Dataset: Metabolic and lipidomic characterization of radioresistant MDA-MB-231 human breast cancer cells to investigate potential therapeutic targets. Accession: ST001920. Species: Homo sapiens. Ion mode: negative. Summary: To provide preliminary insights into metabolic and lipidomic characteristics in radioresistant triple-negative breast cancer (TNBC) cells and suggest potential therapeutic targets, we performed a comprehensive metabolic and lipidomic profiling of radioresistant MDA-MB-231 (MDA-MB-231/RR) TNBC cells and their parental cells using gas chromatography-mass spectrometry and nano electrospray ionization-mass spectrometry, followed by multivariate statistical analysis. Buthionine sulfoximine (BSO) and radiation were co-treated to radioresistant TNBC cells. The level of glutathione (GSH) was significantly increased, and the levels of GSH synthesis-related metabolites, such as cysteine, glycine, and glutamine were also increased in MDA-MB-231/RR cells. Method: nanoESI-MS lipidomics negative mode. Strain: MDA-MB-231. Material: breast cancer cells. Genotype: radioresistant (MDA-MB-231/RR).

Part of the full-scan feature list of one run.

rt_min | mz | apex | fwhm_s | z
0.72 | 608.5 | 5.7e3 | 5 | -
0.72 | 612.0 | 5.6e3 | 2 | -
0.72 | 539.2 | 5.2e3 | 5 | 1
0.72 | 887.7 | 4.8e3 | 2 | -
0.73 | 536.5 | 6.6e3 | 2 | -
0.73 | 748.6 | 6.6e3 | 3 | -
0.73 | 616.2 | 6.2e3 | 3 | 1
0.73 | 761.4 | 5.6e3 | 3 | -
0.73 | 784.2 | 4.4e3 | 7 | -
0.73 | 534.6 | 4.3e3 | 1 | -
0.73 | 564.4 | 1.1e4 | 4 | -
0.73 | 564.7 | 7.4e3 | 1 | -
0.73 | 568.3 | 5.4e3 | 2 | -
0.73 | 718.6 | 5.2e3 | 2 | -
0.73 | 558.9 | 4.7e3 | 1 | -
0.73 | 609.3 | 4.5e3 | 1 | -
0.73 | 607.1 | 4.5e3 | 1 | -
0.73 | 761.7 | 4.4e3 | 2 | -
0.73 | 887.5 | 4.4e3 | 1 | -
0.73 | 578.5 | 4.4e3 | 1 | -
